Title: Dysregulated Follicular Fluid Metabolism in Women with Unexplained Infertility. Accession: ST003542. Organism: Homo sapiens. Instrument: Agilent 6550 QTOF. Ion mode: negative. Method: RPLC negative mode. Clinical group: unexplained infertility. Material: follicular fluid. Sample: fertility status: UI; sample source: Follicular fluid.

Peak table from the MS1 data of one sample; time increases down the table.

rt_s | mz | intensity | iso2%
1120 | 110.9045 | 6.2e2 | -
1120 | 256.7631 | 6.1e2 | -
1120 | 252.8924 | 3.8e2 | -
1121 | 168.8301 | 5.1e2 | -
1121 | 406.8932 | 3.6e2 | -
1121 | 192.9833 | 3.1e2 | -
1123 | 234.9260 | 1.3e3 | -
1123 | 150.8562 | 9.2e2 | -
1123 | 268.9085 | 6.2e2 | -
1123 | 252.9407 | 5.3e2 | -
1124 | 130.9214 | 8.3e2 | -
1124 | 143.8837 | 8.1e2 | -
1124 | 158.9412 | 4.8e2 | -
1124 | 346.8858 | 4.6e2 | -
1125 | 154.9526 | 6.2e2 | -
1125 | 260.7800 | 5.0e2 | -
1125 | 159.8398 | 4.5e2 | -
1125 | 172.9553 | 4.2e2 | -
1125 | 178.8310 | 3.9e2 | -
1126 | 170.8446 | 6.1e2 | -
1126 | 208.9306 | 5.6e2 | -
1127 | 115.9174 | 6.0e2 | -
1127 | 170.8403 | 5.9e2 | -
1128 | 184.9439 | 4.3e2 | -
1128 | 218.9236 | 3.8e2 | -
1129 | 140.9150 | 5.3e2 | -
1129 | 131.8870 | 4.3e2 | -
1130 | 142.9451 | 1.1e3 | -
1130 | 222.8382 | 3.3e2 | -
1131 | 210.8947 | 9.5e2 | -
1131 | 173.8380 | 8.2e2 | -
1131 | 259.8113 | 6.8e2 | -
1131 | 232.9240 | 6.0e2 | -
1131 | 165.8329 | 4.9e2 | -
1131 | 264.7780 | 4.7e2 | -
1131 | 266.7907 | 4.5e2 | -
1131 | 162.0172 | 3.9e2 | -
1135 | 270.9002 | 9.7e2 | -
1136 | 184.8691 | 4.3e2 | -
1136 | 230.9843 | 4.0e2 | -
1136 | 118.0274 | 3.1e2 | -
1137 | 330.9102 | 1.2e3 | -
1137 | 150.8581 | 1.0e3 | -
1137 | 158.9184 | 5.0e2 | -
1138 | 174.9143 | 1.2e3 | -
1138 | 138.9170 | 5.6e2 | -
1138 | 272.8999 | 5.6e2 | -
1138 | 112.9010 | 3.5e2 | -
1139 | 200.9179 | 3.3e2 | -
1140 | 134.9141 | 8.3e2 | -
1140 | 173.8377 | 7.0e2 | -
1140 | 208.8959 | 5.8e2 | -
1140 | 180.9857 | 5.4e2 | -
1140 | 262.7758 | 4.9e2 | -
1140 | 218.9293 | 4.7e2 | -
1140 | 207.8335 | 3.8e2 | -
1140 | 406.8958 | 3.6e2 | -
1141 | 174.9164 | 1.5e3 | -
1141 | 204.9860 | 3.6e2 | -
1141 | 179.8357 | 3.3e2 | -
1142 | 203.7908 | 1.1e3 | -
1142 | 143.8812 | 7.2e2 | -
1142 | 208.9300 | 5.4e2 | -
1142 | 116.9909 | 3.7e2 | -
1143 | 141.8869 | 1.2e3 | -
1143 | 154.9474 | 5.5e2 | -
1143 | 159.8440 | 4.8e2 | -
1143 | 192.9826 | 4.0e2 | -
1144 | 132.8782 | 9.8e2 | -
1146 | 134.8896 | 2.0e3 | -
1146 | 155.8625 | 8.5e2 | -
1146 | 144.9448 | 5.3e2 | -
1147 | 184.8723 | 7.4e2 | -
1149 | 192.9240 | 1.6e3 | -
1149 | 270.9032 | 9.9e2 | -
1149 | 157.8585 | 6.1e2 | -
1149 | 264.7796 | 4.6e2 | -
1149 | 129.8893 | 3.9e2 | -
1150 | 192.9271 | 1.9e3 | -
1150 | 254.9343 | 5.3e2 | -
1150 | 264.7753 | 3.3e2 | -
1151 | 170.8447 | 7.2e2 | -
1151 | 162.0164 | 4.6e2 | -
1151 | 126.9001 | 4.5e2 | -
1151 | 180.9876 | 3.9e2 | -
1152 | 252.9386 | 7.2e2 | -
1152 | 157.8567 | 4.8e2 | -
1152 | 268.9085 | 4.4e2 | -
1153 | 155.8595 | 9.9e2 | -
1153 | 177.8374 | 6.7e2 | -
1153 | 158.9507 | 6.6e2 | -
1153 | 159.8455 | 4.4e2 | -
1153 | 204.8228 | 3.7e2 | -
1154 | 272.9034 | 4.5e2 | -
1154 | 254.7660 | 4.3e2 | -
1154 | 158.9170 | 4.1e2 | -
1154 | 131.8869 | 3.8e2 | -
1157 | 232.9226 | 6.3e2 | -
1157 | 205.8335 | 4.2e2 | -
1158 | 194.9248 | 8.2e2 | -
1158 | 175.8327 | 6.6e2 | -
1158 | 117.9256 | 5.7e2 | -
1158 | 220.8411 | 4.4e2 | -
1159 | 166.8269 | 1.4e3 | -
1159 | 262.7804 | 5.0e2 | -
1159 | 118.0271 | 3.8e2 | -
1160 | 172.9228 | 9.1e2 | -
1160 | 259.8090 | 7.4e2 | -
1160 | 160.9124 | 5.5e2 | -
1161 | 144.9412 | 6.3e2 | -
1161 | 152.8802 | 5.4e2 | -
1161 | 140.9145 | 4.3e2 | -
1161 | 228.8518 | 3.7e2 | -
1162 | 150.8840 | 4.6e2 | -
1163 | 270.9049 | 1.1e3 | -
1163 | 150.8802 | 4.1e2 | -
1163 | 346.8861 | 3.7e2 | -
1164 | 202.8008 | 5.3e2 | -
1164 | 192.9848 | 3.6e2 | -
1165 | 330.9087 | 1.1e3 | -
1165 | 155.8594 | 7.6e2 | -
1165 | 220.9256 | 6.4e2 | -
1165 | 254.9322 | 5.5e2 | -
1165 | 182.9508 | 3.5e2 | -
1166 | 143.8834 | 8.3e2 | -
1166 | 159.8432 | 4.6e2 | -
1166 | 217.8491 | 3.4e2 | -
1169 | 203.7943 | 1.2e3 | -
1169 | 158.9484 | 6.3e2 | -
1169 | 170.8802 | 4.1e2 | -
1169 | 179.8384 | 4.0e2 | -
1169 | 112.9033 | 3.2e2 | -
1170 | 152.8775 | 5.6e2 | -
1170 | 176.9116 | 5.5e2 | -
1170 | 170.9412 | 5.5e2 | -
1170 | 254.9368 | 3.5e2 | -
1170 | 406.8954 | 3.4e2 | -
1171 | 208.9005 | 7.5e2 | -
1171 | 158.8880 | 6.1e2 | -
1171 | 162.0150 | 4.7e2 | -
1172 | 216.9188 | 3.8e2 | -
1172 | 168.8309 | 3.8e2 | -
1173 | 205.8370 | 5.0e2 | -
1173 | 346.8810 | 3.5e2 | -
1174 | 164.9195 | 5.4e2 | -
1174 | 150.8841 | 4.9e2 | -
1174 | 178.8309 | 3.1e2 | -
1175 | 155.8617 | 1.1e3 | -
1175 | 232.9269 | 4.9e2 | -
1175 | 129.8891 | 4.5e2 | -
1175 | 202.7984 | 4.2e2 | -
1175 | 116.9934 | 3.9e2 | -
1176 | 174.9176 | 1.3e3 | -
1176 | 144.9435 | 6.2e2 | -
1176 | 165.8333 | 4.3e2 | -
1176 | 268.9085 | 3.0e2 | -
1177 | 194.9220 | 6.4e2 | -
1177 | 160.9122 | 4.8e2 | -
1181 | 175.8358 | 6.9e2 | -
1183 | 159.8443 | 6.5e2 | -
1183 | 346.8877 | 4.8e2 | -
1184 | 172.9211 | 7.3e2 | -
1184 | 164.9250 | 4.3e2 | -
1185 | 234.9258 | 8.7e2 | -
1185 | 194.9246 | 7.5e2 | -
1185 | 158.9178 | 7.4e2 | -
1185 | 154.9513 | 5.9e2 | -
1185 | 212.8911 | 4.6e2 | -
1185 | 110.9050 | 4.3e2 | -
1185 | 122.8911 | 3.2e2 | -
1186 | 134.8878 | 1.5e3 | -
1186 | 143.8638 | 4.1e2 | -
1186 | 258.7622 | 3.8e2 | -
1187 | 220.9233 | 5.1e2 | -
1187 | 140.9153 | 4.7e2 | -
1187 | 144.9441 | 4.3e2 | -
1187 | 330.8651 | 3.9e2 | -
1190 | 270.9045 | 8.1e2 | -
1191 | 150.8841 | 6.6e2 | -
1191 | 176.9163 | 5.4e2 | -
1191 | 205.8362 | 3.8e2 | -
1192 | 134.8901 | 2.1e3 | -
1192 | 175.8320 | 4.6e2 | -
1192 | 172.9544 | 4.3e2 | -
1192 | 180.9841 | 3.7e2 | -
1193 | 117.9231 | 3.7e2 | -
1193 | 116.9937 | 3.3e2 | -
1194 | 152.8803 | 7.0e2 | -
1194 | 158.8903 | 6.6e2 | -
1194 | 130.9220 | 6.5e2 | -
1194 | 312.8769 | 3.0e2 | -
1195 | 177.8413 | 4.7e2 | -
1195 | 165.8342 | 4.0e2 | -
1196 | 257.8127 | 2.3e3 | -
1196 | 330.9143 | 1.5e3 | -
1197 | 268.7966 | 5.2e2 | -
1198 | 168.9462 | 4.1e2 | -
1201 | 159.8415 | 5.1e2 | -
1202 | 207.8338 | 5.5e2 | -
1202 | 220.8431 | 5.0e2 | -
1202 | 258.7622 | 3.0e2 | -
1203 | 208.9308 | 6.8e2 | -
1203 | 179.8369 | 5.2e2 | -
1203 | 228.8554 | 2.9e2 | -
1204 | 255.8141 | 1.7e3 | -
1204 | 254.9354 | 5.6e2 | -
1204 | 262.7755 | 3.7e2 | -
1206 | 141.8858 | 1.0e3 | -
1206 | 259.8113 | 1.0e3 | -
1206 | 205.8325 | 4.5e2 | -
1207 | 132.8826 | 1.3e3 | -
1207 | 173.8389 | 7.5e2 | -
1208 | 134.9143 | 6.8e2 | -
1208 | 160.9123 | 4.7e2 | -
1208 | 270.8594 | 3.1e2 | -
1208 | 280.9791 | 2.9e2 | -
1209 | 170.8427 | 6.0e2 | -
1210 | 155.8607 | 1.0e3 | -
1210 | 162.0150 | 3.9e2 | -
1212 | 262.7798 | 4.0e2 | -
1212 | 168.9451 | 3.1e2 | -
1213 | 232.9242 | 4.5e2 | -
1214 | 159.8408 | 5.0e2 | -
1214 | 176.9136 | 4.0e2 | -
1215 | 122.8917 | 3.4e2 | -
1215 | 204.8219 | 2.9e2 | -
1216 | 406.8924 | 5.5e2 | -
1216 | 158.9179 | 5.2e2 | -
1216 | 346.8858 | 4.5e2 | -
1217 | 234.9278 | 7.8e2 | -
1217 | 131.8883 | 4.0e2 | -
1217 | 118.0273 | 3.9e2 | -
1219 | 192.9273 | 9.6e2 | -
1219 | 152.8780 | 7.3e2 | -
1220 | 132.8785 | 1.0e3 | -
1220 | 192.8852 | 7.0e2 | -
1220 | 138.9179 | 5.9e2 | -
1220 | 177.8364 | 4.4e2 | -
1220 | 264.7731 | 3.1e2 | -
1221 | 156.9479 | 1.3e3 | -
1224 | 170.8380 | 4.7e2 | -
1224 | 220.8419 | 3.0e2 | -
1225 | 115.9170 | 5.0e2 | -
1225 | 168.8335 | 4.4e2 | -
1225 | 204.9881 | 3.9e2 | -
1226 | 330.9092 | 1.1e3 | -
1226 | 192.9875 | 4.6e2 | -
1227 | 208.9008 | 7.1e2 | -
1227 | 220.9234 | 4.0e2 | -
1229 | 196.8059 | 2.3e3 | -
1229 | 132.9174 | 1.1e3 | -
1229 | 202.7963 | 4.5e2 | -
1230 | 208.9308 | 5.1e2 | -
1231 | 232.9223 | 4.5e2 | -
1231 | 158.9486 | 3.8e2 | -
1233 | 110.9046 | 4.2e2 | -
1235 | 174.9165 | 1.1e3 | -
1236 | 330.9152 | 1.2e3 | -
1237 | 117.9226 | 3.4e2 | -
1238 | 192.8844 | 5.8e2 | -
1238 | 190.8890 | 4.5e2 | -
1239 | 172.9204 | 7.0e2 | -
1239 | 262.7809 | 4.6e2 | -
1239 | 220.9200 | 3.5e2 | -
1240 | 129.8897 | 5.8e2 | -
1240 | 168.9441 | 2.9e2 | -
1241 | 154.9499 | 5.8e2 | -
1241 | 205.8346 | 4.7e2 | -
1242 | 143.8826 | 6.6e2 | -
1244 | 179.8369 | 2.9e2 | -
1246 | 150.8561 | 6.1e2 | -
1246 | 210.8933 | 4.9e2 | -
1246 | 152.8801 | 4.1e2 | -
1246 | 177.8357 | 4.1e2 | -
1246 | 212.8935 | 3.5e2 | -
1246 | 217.8474 | 3.3e2 | -
1247 | 184.8738 | 6.1e2 | -
1247 | 122.8906 | 3.6e2 | -
1248 | 144.9441 | 4.2e2 | -
1249 | 160.9123 | 5.8e2 | -
1249 | 192.9873 | 3.3e2 | -
1250 | 162.9953 | 3.4e2 | -
1251 | 166.8296 | 1.8e3 | -
1251 | 170.8436 | 6.1e2 | -
1252 | 254.9370 | 3.0e2 | -
1253 | 192.9280 | 9.4e2 | -
1253 | 223.8362 | 6.3e2 | -
1254 | 223.8317 | 4.6e2 | -
1254 | 157.8587 | 4.3e2 | -
1255 | 134.9160 | 5.0e2 | -
1257 | 234.9282 | 9.1e2 | -
1257 | 115.9179 | 6.2e2 | -
1257 | 154.9568 | 6.0e2 | -
1257 | 232.9250 | 5.0e2 | -
1258 | 252.9391 | 3.7e2 | -
1259 | 172.9536 | 3.4e2 | -
1260 | 205.8369 | 4.1e2 | -
1261 | 131.8875 | 3.9e2 | -
1261 | 264.7771 | 2.9e2 | -
1262 | 168.8300 | 4.6e2 | -
1262 | 122.8918 | 4.0e2 | -
1262 | 220.8397 | 4.0e2 | -
1265 | 203.7945 | 1.4e3 | -
1265 | 192.8818 | 7.7e2 | -
1265 | 158.8913 | 6.2e2 | -
1265 | 141.8654 | 3.9e2 | -
1266 | 266.7961 | 3.3e2 | -
1268 | 163.8352 | 1.4e3 | -
1268 | 172.9230 | 8.7e2 | -
1269 | 140.9141 | 4.8e2 | -
1269 | 130.9897 | 3.1e2 | -
1271 | 406.8967 | 7.0e2 | -
1271 | 129.8897 | 4.6e2 | -
1272 | 141.8869 | 9.0e2 | -
1272 | 177.8380 | 5.0e2 | -
1272 | 162.0154 | 5.0e2 | -
1272 | 150.8841 | 4.8e2 | -
1273 | 194.9260 | 5.1e2 | -
1274 | 155.8593 | 7.7e2 | -
1274 | 141.8835 | 6.8e2 | -
1275 | 152.8801 | 6.9e2 | -
1276 | 208.9301 | 6.9e2 | -
1279 | 262.7779 | 4.2e2 | -
1280 | 208.8996 | 8.0e2 | -
1280 | 170.8437 | 7.1e2 | -
1280 | 150.8552 | 6.8e2 | -
1281 | 170.8386 | 4.1e2 | -
1282 | 259.8101 | 1.0e3 | -
1282 | 174.9146 | 7.6e2 | -
1282 | 270.9048 | 6.3e2 | -
1282 | 115.9173 | 4.4e2 | -
1283 | 172.9546 | 4.3e2 | -
1284 | 159.8455 | 5.1e2 | -
1284 | 230.9843 | 4.6e2 | -
1284 | 110.9069 | 4.1e2 | -
1285 | 155.8618 | 1.3e3 | -
1285 | 158.8886 | 6.9e2 | -
1285 | 175.8331 | 6.5e2 | -
1285 | 346.8855 | 5.6e2 | -
1285 | 143.8835 | 4.1e2 | -
1285 | 220.8428 | 4.1e2 | -
1286 | 157.8592 | 6.1e2 | -
1286 | 220.9238 | 5.2e2 | -
1286 | 330.8662 | 4.2e2 | -
1288 | 150.8817 | 4.8e2 | -
1288 | 218.9260 | 4.6e2 | -
1288 | 165.8340 | 4.2e2 | -
1290 | 192.9300 | 8.9e2 | -
1290 | 115.9181 | 6.9e2 | -
1290 | 179.8404 | 4.6e2 | -
1290 | 264.7771 | 4.3e2 | -
1291 | 163.8359 | 1.2e3 | -
1291 | 223.8355 | 6.1e2 | -
1291 | 116.9939 | 3.1e2 | -
1292 | 262.7805 | 4.7e2 | -
1292 | 158.9177 | 4.2e2 | -
1292 | 258.7622 | 2.9e2 | -
1293 | 132.8831 | 1.4e3 | -
1293 | 210.8962 | 8.1e2 | -
1294 | 130.9220 | 7.0e2 | -
1294 | 190.8845 | 3.5e2 | -
1295 | 202.7993 | 4.9e2 | -
1295 | 150.8853 | 3.8e2 | -
1296 | 234.9284 | 8.4e2 | -
1296 | 207.8330 | 3.9e2 | -
1298 | 196.8066 | 2.2e3 | -
1299 | 175.8360 | 6.6e2 | -
1299 | 184.8731 | 5.6e2 | -
1299 | 143.8853 | 5.3e2 | -
1299 | 157.8563 | 4.0e2 | -
1299 | 222.8409 | 3.9e2 | -
1302 | 255.8125 | 1.7e3 | -
1303 | 131.8871 | 4.8e2 | -
1303 | 140.9158 | 3.8e2 | -
1304 | 141.8829 | 6.2e2 | -
1304 | 218.9291 | 4.6e2 | -
1306 | 192.9857 | 3.3e2 | -
1307 | 232.9215 | 7.0e2 | -
1307 | 150.8838 | 5.7e2 | -
1307 | 174.8876 | 5.0e2 | -
1307 | 220.8435 | 3.9e2 | -
1309 | 280.9801 | 3.4e2 | -
1309 | 118.0265 | 3.3e2 | -
1313 | 203.7906 | 8.8e2 | -
1313 | 192.9277 | 7.7e2 | -
1313 | 138.9184 | 6.9e2 | -
1313 | 159.8425 | 5.7e2 | -
1313 | 141.8647 | 4.5e2 | -
1314 | 262.7775 | 3.8e2 | -
1314 | 258.7629 | 3.4e2 | -
1314 | 125.8702 | 3.0e2 | -
1315 | 270.9058 | 6.7e2 | -
1315 | 154.9454 | 6.3e2 | -
1315 | 134.9146 | 5.5e2 | -
1315 | 268.9090 | 3.6e2 | -
1316 | 132.8829 | 1.1e3 | -
1316 | 177.8369 | 5.0e2 | -
1316 | 162.0172 | 4.8e2 | -
1317 | 264.7782 | 4.4e2 | -
1318 | 217.8480 | 3.5e2 | -
